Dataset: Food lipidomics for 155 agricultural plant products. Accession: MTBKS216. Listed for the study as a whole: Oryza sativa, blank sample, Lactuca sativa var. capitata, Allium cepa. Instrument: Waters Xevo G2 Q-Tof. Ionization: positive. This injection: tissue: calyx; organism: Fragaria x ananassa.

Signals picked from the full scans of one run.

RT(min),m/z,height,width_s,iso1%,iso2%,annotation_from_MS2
3.71,766.540,4.2e4,9,51,-,
3.71,551.422,3.5e4,9,41,-,
3.71,568.424,2.2e4,9,53,-,
3.71,836.545,1.1e4,6,-,-,
3.71,853.562,9.9e3,9,23,-,
3.71,589.480,2.5e3,19,-,-,
3.74,429.371,4.1e4,13,34,6,C29H49O2+
3.74,754.534,8.4e3,9,43,15,
3.74,424.788,2.2e3,11,50,-,
3.74,850.587,2.1e3,7,-,-,
3.78,792.559,2.1e6,7,48,14,
3.78,613.480,3.0e5,7,42,-,
3.78,714.549,3.5e4,11,50,-,
3.78,335.257,2.7e4,9,24,-,
3.78,833.585,1.5e4,15,-,-,
3.78,1555.082,9.5e3,7,-,-,
3.78,1539.068,8.0e3,7,107,-,
3.78,337.272,5.5e3,9,-,-,
3.78,1557.090,5.4e3,7,-,-,
3.78,557.439,4.9e3,15,-,-,
3.78,777.538,4.6e3,15,-,-,
3.78,552.495,3.4e3,9,-,-,
3.82,780.550,4.8e5,11,49,-,PC 36:5; C44H78NO8P [M+H]+
3.82,738.503,1.4e5,13,48,12,PE 36:5; C41H72NO8P [M+H]+
3.82,764.540,3.7e4,6,45,-,
3.82,575.500,3.3e4,11,36,-,
3.82,747.514,2.1e4,9,49,11,
3.82,862.566,1.3e4,11,-,-,
3.82,1476.007,5.1e3,9,-,-,
3.82,864.579,2.6e3,13,-,-,
3.82,427.375,2.1e3,13,-,-,
3.82,743.541,2.1e3,11,-,-,
3.86,932.626,3.2e5,6,55,18,
3.86,591.496,2.3e4,6,-,-,
3.86,601.515,2.8e3,8,-,-,
3.86,313.271,2.3e3,6,-,-,
3.89,768.553,2.3e4,8,46,-,
3.89,738.507,2.1e4,13,-,-,PE 36:5; C41H72NO8P [M+H]+
3.89,762.541,3.0e3,13,-,-,
3.89,698.548,2.9e3,11,-,-,
